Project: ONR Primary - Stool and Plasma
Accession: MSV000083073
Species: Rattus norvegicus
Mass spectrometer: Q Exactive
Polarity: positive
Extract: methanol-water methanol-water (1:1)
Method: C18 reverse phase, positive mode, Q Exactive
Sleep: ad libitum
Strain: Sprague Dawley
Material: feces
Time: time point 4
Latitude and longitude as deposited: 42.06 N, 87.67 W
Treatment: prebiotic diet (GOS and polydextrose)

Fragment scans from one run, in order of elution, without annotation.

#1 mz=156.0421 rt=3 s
[72.9378 | 39; 74.0970 | 18; 90.9482 | 15; 108.9584 | 4; 113.9640 | 53; 114.9662 | 4; 115.9644 | 6; 130.0632 | 10; 131.9744 | 35; 132.9759 | 4; 133.9741 | 3; 154.0421 | 2; 156.0422 | 100]

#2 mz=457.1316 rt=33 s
[70.0659 | 17; 84.0813 | 7; 179.1175 | 6; 457.1316 | 100]

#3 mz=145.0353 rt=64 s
[72.0815 | 6; 84.9603 | 12; 97.0082 | 8; 118.0656 | 11; 122.0195 | 100]

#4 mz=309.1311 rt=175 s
[70.0660 | 6; 73.0817 | 5; 86.0972 | 12; 120.0808 | 8; 126.0914 | 11; 129.1019 | 7; 135.9364 | 6; 136.0756 | 7; 236.0306 | 5; 237.9181 | 6; 262.9822 | 6; 281.7088 | 5; 295.2479 | 5; 309.1313 | 100]

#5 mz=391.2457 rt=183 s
[50.0408 | 6; 52.9163 | 6; 55.0358 | 6; 70.0361 | 6; 70.0659 | 11; 72.0816 | 11; 84.0815 | 9; 86.0970 | 21; 120.0811 | 10; 149.0229 | 11; 215.9630 | 7; 239.8736 | 8; 350.0826 | 8; 391.2463 | 100]

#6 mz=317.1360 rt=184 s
[67.0550 | 6; 86.0970 | 10; 95.0862 | 13; 165.0455 | 6; 178.9396 | 5; 232.7394 | 5; 237.7287 | 5; 263.8224 | 6; 271.2057 | 8; 299.2004 | 10; 317.1360 | 100]

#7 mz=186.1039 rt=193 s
[57.0255 | 5; 70.0658 | 9; 81.0705 | 7; 86.0509 | 5; 86.0971 | 12; 186.1040 | 100]

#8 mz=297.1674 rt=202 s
[66.9670 | 5; 69.0712 | 6; 81.0704 | 9; 105.0702 | 8; 279.2115 | 10; 297.1660 | 100]

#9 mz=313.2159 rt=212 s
[81.0707 | 14; 95.0861 | 10; 105.0703 | 9; 107.0862 | 12; 121.1018 | 8; 126.0916 | 8; 133.1021 | 10; 145.1017 | 10; 147.1171 | 9; 157.1017 | 9; 171.1170 | 19; 173.1320 | 11; 185.1327 | 11; 197.1326 | 8; 213.1636 | 8; 253.1954 | 19; 295.2053 | 16; 313.2161 | 100]

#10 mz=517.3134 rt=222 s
[59.9233 | 3; 72.0816 | 8; 86.0975 | 6; 137.0164 | 4; 192.2222 | 4; 430.3284 | 5; 517.3156 | 100]

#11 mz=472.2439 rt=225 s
[124.0759 | 5; 168.0658 | 6; 180.1020 | 100; 181.1049 | 5; 303.1705 | 29; 347.1603 | 24]

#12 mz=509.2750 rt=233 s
[144.0809 | 27; 168.1019 | 13; 180.1019 | 100; 181.1056 | 4; 217.0975 | 9; 305.1848 | 5]

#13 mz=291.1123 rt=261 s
[289.0972 | 100; 291.1128 | 76]

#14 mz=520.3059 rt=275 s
[84.0813 | 10; 134.1312 | 4; 140.1146 | 4; 152.9657 | 4; 152.9955 | 4; 405.8926 | 4; 475.9261 | 5; 520.3060 | 100]

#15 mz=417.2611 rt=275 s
[81.0706 | 12; 95.0862 | 11; 107.0859 | 10; 109.1013 | 14; 123.1170 | 6; 133.1012 | 8; 135.1175 | 8; 145.1013 | 8; 147.1168 | 9; 149.1322 | 7; 159.1170 | 9; 173.1320 | 6; 185.1323 | 9; 199.1483 | 7; 242.1209 | 7; 376.1120 | 9; 399.3284 | 11; 417.2650 | 100]

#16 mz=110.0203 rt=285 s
[55.0551 | 5; 67.0549 | 21; 72.9380 | 5; 77.9994 | 7; 81.0706 | 9; 87.0047 | 100; 88.0050 | 5; 96.0098 | 21; 97.0102 | 5]

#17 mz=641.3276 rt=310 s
[212.0659 | 35; 224.0659 | 100; 225.0694 | 6; 315.1680 | 18; 337.1500 | 69; 338.1559 | 6; 349.1487 | 11]

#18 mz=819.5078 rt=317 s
[164.9970 | 4; 422.7029 | 4; 429.2310 | 22; 447.2421 | 100; 448.2481 | 13]

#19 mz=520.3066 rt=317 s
[52.9974 | 4; 344.4081 | 5; 450.3797 | 5; 490.8047 | 5; 520.3052 | 100]

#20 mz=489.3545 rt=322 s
[94.1168 | 75; 384.1516 | 75; 431.2469 | 100; 463.7151 | 89]

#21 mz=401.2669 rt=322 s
[54.9772 | 5; 67.0550 | 5; 78.0889 | 5; 89.9226 | 6; 95.0859 | 8; 107.0855 | 7; 109.1015 | 8; 121.1016 | 13; 122.1046 | 7; 129.1219 | 5; 133.1011 | 7; 135.1167 | 8; 145.1024 | 7; 161.1323 | 9; 172.8420 | 6; 401.2668 | 100]

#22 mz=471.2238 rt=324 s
[80.9485 | 54; 413.2670 | 8; 429.2309 | 6; 431.2442 | 5; 435.2483 | 100; 436.2482 | 7; 447.2406 | 21; 448.2467 | 10; 449.2527 | 6; 465.2534 | 11; 466.2557 | 7]

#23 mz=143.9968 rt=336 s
[56.9656 | 7; 79.0185 | 38; 84.9603 | 100; 88.0237 | 37; 97.0081 | 9; 102.9706 | 32; 116.0022 | 6; 120.0236 | 5; 120.9810 | 16; 121.9666 | 24; 122.0195 | 93; 134.0124 | 11]

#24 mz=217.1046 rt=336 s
[98.0876 | 7; 157.0263 | 16; 164.9106 | 7; 217.1043 | 100]

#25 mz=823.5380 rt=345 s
[413.2369 | 45; 414.2435 | 5; 431.2468 | 64; 432.2504 | 6; 448.2454 | 7; 449.2574 | 100; 450.2605 | 15; 467.2679 | 30; 468.2750 | 4; 472.2745 | 6]

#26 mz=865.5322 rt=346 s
[80.9485 | 100; 437.2632 | 15; 473.2407 | 36; 473.3120 | 5; 474.2470 | 5]

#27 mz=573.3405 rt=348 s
[146.0581 | 14; 148.0732 | 23; 202.0839 | 100; 203.0871 | 6; 222.7984 | 5; 315.1338 | 7; 315.1677 | 60; 316.1703 | 6; 327.1684 | 34; 466.1047 | 5; 573.3400 | 14]

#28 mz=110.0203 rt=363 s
[67.0550 | 12; 86.0070 | 6; 87.0046 | 100; 88.0047 | 7; 96.0098 | 17]

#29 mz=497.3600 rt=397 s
[57.0824 | 5; 147.1311 | 8; 153.1320 | 7; 188.9545 | 7; 191.1042 | 8; 273.9098 | 6; 286.2846 | 8; 287.2758 | 6; 328.3098 | 6; 345.2393 | 15; 354.9684 | 6; 466.2126 | 7; 491.2721 | 7; 497.3648 | 100]

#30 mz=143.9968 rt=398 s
[56.9656 | 16; 62.9298 | 12; 70.0134 | 10; 79.0186 | 94; 84.9603 | 100; 88.0237 | 92; 97.0289 | 13; 102.9708 | 23; 103.9558 | 6; 116.0023 | 5; 120.9653 | 7; 120.9810 | 16; 121.9665 | 83; 122.0197 | 33; 134.0126 | 10]

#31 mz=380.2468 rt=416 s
[80.9486 | 4; 321.2097 | 35; 339.2204 | 100; 340.2247 | 10; 357.2315 | 57; 358.2332 | 6; 375.2426 | 8; 380.2483 | 7]

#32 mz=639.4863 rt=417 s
[321.2101 | 32; 339.2206 | 100; 340.2235 | 7; 357.2312 | 75; 358.2364 | 7; 375.2422 | 8; 474.0516 | 5; 639.4871 | 9]

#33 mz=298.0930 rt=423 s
[266.0675 | 3; 268.0473 | 18; 283.0703 | 22; 284.0728 | 3; 298.0932 | 100]

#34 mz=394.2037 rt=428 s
[131.1599 | 7; 351.1608 | 18; 353.1771 | 36; 369.1724 | 8; 371.1879 | 100; 372.1911 | 8; 394.2061 | 7]

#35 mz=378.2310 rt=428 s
[149.0038 | 5; 337.2063 | 30; 343.2221 | 5; 355.2155 | 100; 356.2172 | 10; 373.2274 | 17; 374.2297 | 6]

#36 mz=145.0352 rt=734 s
[84.9603 | 12; 97.0082 | 8; 121.9664 | 10; 122.0195 | 100; 145.0355 | 5]
